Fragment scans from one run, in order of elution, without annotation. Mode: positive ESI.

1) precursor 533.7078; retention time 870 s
Ion m/z,INTENSITY
251.058,999
255.063,378
233.070,292
515.334,222
252.135,122
516.213,86
514.902,69
487.258,60
486.577,60
234.128,59

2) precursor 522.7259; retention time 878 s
Ion m/z,INTENSITY
251.082,999
298.363,496
270.313,427
503.325,155
505.262,151
252.111,140
477.264,127
233.116,107
463.241,92
504.265,91

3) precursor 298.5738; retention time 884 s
Ion m/z,INTENSITY
268.293,999
256.116,727
169.052,97
162.891,65
244.923,46

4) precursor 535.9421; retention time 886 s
Ion m/z,INTENSITY
257.060,999
255.086,807
433.340,275
374.210,220
489.164,181
531.304,156
297.259,149
251.048,131
532.271,117
491.367,112

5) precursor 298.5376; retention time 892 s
Ion m/z,INTENSITY
278.897,999
279.155,761
219.146,693
251.958,613
254.959,497
268.241,476
269.272,476
113.085,424
226.897,405
270.177,309

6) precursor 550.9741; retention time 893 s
Ion m/z,INTENSITY
298.312,999
299.322,258
535.360,257
505.291,95
465.207,77
535.001,45
507.333,39
504.315,37
296.347,34
461.385,34

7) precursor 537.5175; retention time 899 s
Ion m/z,INTENSITY
255.126,999
197.107,139
251.048,133
256.137,103
497.209,70
213.041,69
252.103,59
233.146,59
490.310,50
517.396,48

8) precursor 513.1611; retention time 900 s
Ion m/z,INTENSITY
255.106,999
511.238,723
495.323,687
496.286,512
327.158,434
233.088,353
283.285,272
471.110,241
477.311,228
466.104,179

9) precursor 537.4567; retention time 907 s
Ion m/z,INTENSITY
255.079,999
491.317,578
251.055,320
492.336,199
401.326,180
256.132,126
233.099,121
518.255,118
293.098,118
493.265,94

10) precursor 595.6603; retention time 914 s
Ion m/z,INTENSITY
313.181,999
255.088,351
314.132,150
271.071,146
315.127,101
537.399,40
317.192,29
213.104,27
579.342,26
272.001,22

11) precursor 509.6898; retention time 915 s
Ion m/z,INTENSITY
255.010,999
207.116,304
175.059,128
283.148,126
448.349,102
422.189,101
151.044,101
233.099,85
465.103,84
468.271,82

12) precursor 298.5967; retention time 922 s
Ion m/z,INTENSITY
128.031,999
229.835,618
268.241,421
252.741,406
213.115,327
165.928,268
279.277,181
270.239,174
279.083,143
181.110,60

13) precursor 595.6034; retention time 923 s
Ion m/z,INTENSITY
313.159,999
255.103,301
317.184,262
271.134,130
314.189,122
315.169,80
509.294,60
593.390,41
213.113,34
318.242,33

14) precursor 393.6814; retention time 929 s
Ion m/z,INTENSITY
268.130,999
269.158,392
267.139,213
335.213,165
211.131,128
199.084,109
251.187,99
375.258,92
309.217,92
270.116,86

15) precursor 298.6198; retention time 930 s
Ion m/z,INTENSITY
185.084,999
238.991,793
263.085,780
170.116,423
279.084,216
131.075,156

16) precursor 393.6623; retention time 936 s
Ion m/z,INTENSITY
268.121,999
269.158,450
267.157,241
335.233,155
251.120,119
199.081,117
309.151,91
211.127,83
375.270,68
323.183,56

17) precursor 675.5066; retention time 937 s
Ion m/z,INTENSITY
336.097,999
323.262,918
631.390,845
391.128,790
637.386,762
335.151,755
563.221,748
585.348,735
419.177,698
350.205,647

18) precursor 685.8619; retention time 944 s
Ion m/z,INTENSITY
429.299,999
611.366,853
683.403,803
615.391,718
640.356,502
619.379,502
371.184,413
616.348,318
431.180,282
598.194,267

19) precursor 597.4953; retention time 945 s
Ion m/z,INTENSITY
317.168,999
497.266,208
318.158,182
595.433,90
498.277,48
579.362,39
319.187,28
313.178,21
299.244,16
580.375,16

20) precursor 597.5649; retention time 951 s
Ion m/z,INTENSITY
317.154,999
497.267,224
318.200,157
580.244,102
370.898,75
303.140,71
579.379,67
529.231,65
579.769,62
391.147,60

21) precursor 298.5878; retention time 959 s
Ion m/z,INTENSITY
279.334,999
240.232,573
197.109,397
161.022,305
220.146,196
103.004,196
229.914,121
239.111,69
270.300,40

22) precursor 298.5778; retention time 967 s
Ion m/z,INTENSITY
254.240,999
217.991,892
270.085,653
251.058,528
199.022,427
266.178,425
252.771,403
121.052,378
270.312,315
283.145,283

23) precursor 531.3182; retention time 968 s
Ion m/z,INTENSITY
493.357,999
511.391,492
494.348,306
512.359,210
435.368,165
529.280,158
349.151,103
527.375,98
473.295,95
315.120,84

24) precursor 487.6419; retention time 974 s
Ion m/z,INTENSITY
469.292,999
471.281,629
305.092,574
429.272,529
470.283,360
427.236,318
319.113,296
229.176,229
275.231,210
230.139,206

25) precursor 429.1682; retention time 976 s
Ion m/z,INTENSITY
311.265,999
309.265,341
409.257,171
371.150,144
427.363,116
410.365,113
260.943,104
411.248,104
324.310,102
310.224,94

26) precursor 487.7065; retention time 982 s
Ion m/z,INTENSITY
275.141,999
469.186,991
429.315,955
305.085,796
471.333,643
470.272,454
440.246,372
367.276,371
443.313,333
136.991,300

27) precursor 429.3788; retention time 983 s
Ion m/z,INTENSITY
311.275,999
309.325,445
411.243,203
371.284,199
261.117,166
310.252,158
427.323,120
147.127,111
409.293,111
324.266,94

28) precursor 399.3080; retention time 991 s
Ion m/z,INTENSITY
299.078,999
311.250,565
199.071,520
380.362,338
217.040,333
379.196,330
300.144,294
147.041,293
343.140,260
296.107,227

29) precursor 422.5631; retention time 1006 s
Ion m/z,INTENSITY
336.243,999
337.222,287
134.137,248
148.096,155
377.234,112
350.317,89
322.209,78
296.216,66
351.297,58
338.237,56

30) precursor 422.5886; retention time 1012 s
Ion m/z,INTENSITY
336.257,999
337.248,295
148.096,138
350.267,136
134.106,112
322.205,108
351.283,71
377.260,68
338.193,50
364.270,33

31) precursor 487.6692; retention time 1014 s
Ion m/z,INTENSITY
469.337,999
429.264,829
305.130,695
441.253,637
315.171,593
264.133,492
471.178,451
443.286,428
470.245,374
446.283,321

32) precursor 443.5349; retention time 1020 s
Ion m/z,INTENSITY
399.188,999
385.212,641
260.987,457
427.229,342
425.222,292
424.481,291
387.222,252
396.893,206
255.061,201
426.322,182

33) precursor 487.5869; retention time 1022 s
Ion m/z,INTENSITY
305.104,999
429.281,825
469.180,722
315.152,645
467.369,544
441.047,482
444.183,460
426.371,399
485.338,387
431.218,356

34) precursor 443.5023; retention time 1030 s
Ion m/z,INTENSITY
261.071,999
399.201,461
397.226,421
385.210,352
329.199,300
357.120,273
379.190,239
441.392,237
387.245,234
424.422,208

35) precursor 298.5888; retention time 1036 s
Ion m/z,INTENSITY
261.272,999
230.991,573
199.866,476
141.043,462
253.053,387
158.989,310

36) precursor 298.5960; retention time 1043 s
Ion m/z,INTENSITY
206.866,999
282.272,744
253.144,667
254.991,552
252.967,542
271.008,406
280.190,351
161.017,125

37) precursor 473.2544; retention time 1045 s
Ion m/z,INTENSITY
471.302,999
415.293,914
305.102,496
427.202,441
417.192,378
453.345,377
426.287,349
191.039,347
343.055,328
457.342,304

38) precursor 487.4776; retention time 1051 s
Ion m/z,INTENSITY
305.107,999
469.225,760
264.124,646
429.369,410
441.244,309
485.302,301
471.206,245
470.283,234
440.391,223
440.827,195

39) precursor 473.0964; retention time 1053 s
Ion m/z,INTENSITY
415.235,999
305.093,634
455.272,591
429.301,463
264.153,442
471.323,360
428.281,325
454.459,256
436.146,250
315.090,241

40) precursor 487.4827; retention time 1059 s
Ion m/z,INTENSITY
469.326,999
443.303,500
470.259,335
471.364,312
429.258,269
305.103,259
440.674,241
467.816,226
313.284,201
485.252,196

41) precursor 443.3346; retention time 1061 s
Ion m/z,INTENSITY
261.085,999
422.960,899
385.297,766
306.764,672
425.282,571
311.283,549
371.059,540
427.191,506
424.348,451
374.727,451

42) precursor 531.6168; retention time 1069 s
Ion m/z,INTENSITY
512.279,999
515.337,762
349.145,652
510.342,613
420.075,539
513.351,486
481.466,479
486.227,477
485.267,452
483.486,436

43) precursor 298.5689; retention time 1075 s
Ion m/z,INTENSITY
270.228,999
143.866,778
268.866,663
276.222,610
251.210,590
239.022,510
200.022,488
254.241,413
279.229,401
124.960,396

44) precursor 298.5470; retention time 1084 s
Ion m/z,INTENSITY
280.033,999
282.897,497
281.180,450
279.094,412
149.053,389
176.928,359
115.147,341
187.147,340
228.991,316
211.778,309

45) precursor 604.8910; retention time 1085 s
Ion m/z,INTENSITY
572.358,999
587.093,890
533.397,747
525.084,696
583.697,692
511.490,683
583.190,626
212.835,595
563.341,590
437.192,581

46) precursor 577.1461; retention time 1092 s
Ion m/z,INTENSITY
575.289,999
546.805,302
541.022,207
498.053,186
554.096,157
484.116,152
556.286,150
489.161,149
558.277,146
532.352,140

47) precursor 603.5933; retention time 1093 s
Ion m/z,INTENSITY
563.315,999
587.264,959
555.634,704
547.399,692
543.023,676
167.147,617
540.428,587
581.763,568
448.178,559
579.992,553

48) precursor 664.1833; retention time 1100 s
Ion m/z,INTENSITY
543.322,999
607.278,547
544.400,310
551.248,306
549.196,198
550.295,159
608.340,140
495.197,131
336.153,123
552.323,79

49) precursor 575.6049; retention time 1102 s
Ion m/z,INTENSITY
455.337,999
495.413,342
456.319,217
177.084,103
559.102,99
539.167,92
557.605,92
562.304,91
567.178,89
536.210,89

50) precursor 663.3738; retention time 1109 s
Ion m/z,INTENSITY
543.359,999
551.273,417
607.318,389
544.379,341
495.307,163
608.343,118
336.127,104
545.363,104
549.214,97
550.212,85

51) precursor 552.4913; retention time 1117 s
Ion m/z,INTENSITY
361.853,999
523.705,320
491.656,181
534.211,174
493.738,165
492.222,164
492.667,138
496.091,129
496.776,124
523.277,121

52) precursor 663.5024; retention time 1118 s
Ion m/z,INTENSITY
543.360,999
551.283,657
607.344,593
608.275,341
544.352,224
549.275,195
552.264,179
336.026,91
648.302,89
647.409,86

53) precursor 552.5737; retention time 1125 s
Ion m/z,INTENSITY
361.858,999
492.805,343
492.033,270
493.578,213
492.409,175
496.396,150
473.259,145
362.898,144
490.965,137
494.812,131

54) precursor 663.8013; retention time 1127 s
Ion m/z,INTENSITY
607.305,999
543.339,639
551.206,395
552.242,389
608.322,384
647.312,375
549.185,312
544.385,294
545.281,170
336.205,168

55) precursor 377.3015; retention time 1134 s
Ion m/z,INTENSITY
251.119,999
249.164,455
157.099,397
159.058,388
197.082,299
171.055,263
252.091,233
332.918,215
250.055,208
253.124,207

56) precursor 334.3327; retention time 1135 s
Ion m/z,INTENSITY
211.956,999
316.110,908
186.883,900
309.701,825
323.911,666
237.997,636
328.044,631
316.995,553
287.961,515
287.084,484

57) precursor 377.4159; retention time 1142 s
Ion m/z,INTENSITY
251.105,999
293.169,395
159.081,375
170.964,338
253.139,332
332.064,322
171.173,307
185.113,294
374.688,254
157.120,218

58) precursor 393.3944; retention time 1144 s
Ion m/z,INTENSITY
268.095,999
269.115,766
375.210,443
309.301,382
270.147,361
376.834,341
281.139,338
267.194,291
201.058,279
191.116,241

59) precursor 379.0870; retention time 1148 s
Ion m/z,INTENSITY
309.197,999
334.114,728
295.189,551
253.117,549
171.076,487
157.011,420
296.193,338
159.072,307
356.024,249
185.099,249

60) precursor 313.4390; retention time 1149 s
Ion m/z,INTENSITY
257.199,999
276.022,621
239.241,582
229.147,494
294.127,444
294.343,350
295.241,281
254.028,269
285.085,250
272.081,204

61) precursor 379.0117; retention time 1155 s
Ion m/z,INTENSITY
309.176,999
295.183,928
253.147,827
334.138,806
252.143,542
255.208,457
323.160,444
239.231,417
145.123,380
197.201,367

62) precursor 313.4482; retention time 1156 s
Ion m/z,INTENSITY
257.128,999
258.190,672
103.912,653
150.985,626
110.143,612
103.116,559
225.145,519
240.209,476
124.115,368
138.991,327

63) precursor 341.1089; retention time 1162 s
Ion m/z,INTENSITY
225.022,999
280.178,922
320.899,901
153.084,507
338.377,484
135.127,476
327.928,398
219.053,303
324.991,258
317.990,218

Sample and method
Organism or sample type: Fungi
Acquired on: amaZon X
Preparation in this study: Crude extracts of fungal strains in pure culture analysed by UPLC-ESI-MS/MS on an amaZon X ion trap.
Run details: method: UPLC-ESI-MS/MS, amaZon X; material: crude extract of pure fungal culture; setting: root endosphere isolate
Dataset: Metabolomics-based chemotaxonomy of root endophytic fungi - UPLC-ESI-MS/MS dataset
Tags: Endophytes, Fungi
Accession: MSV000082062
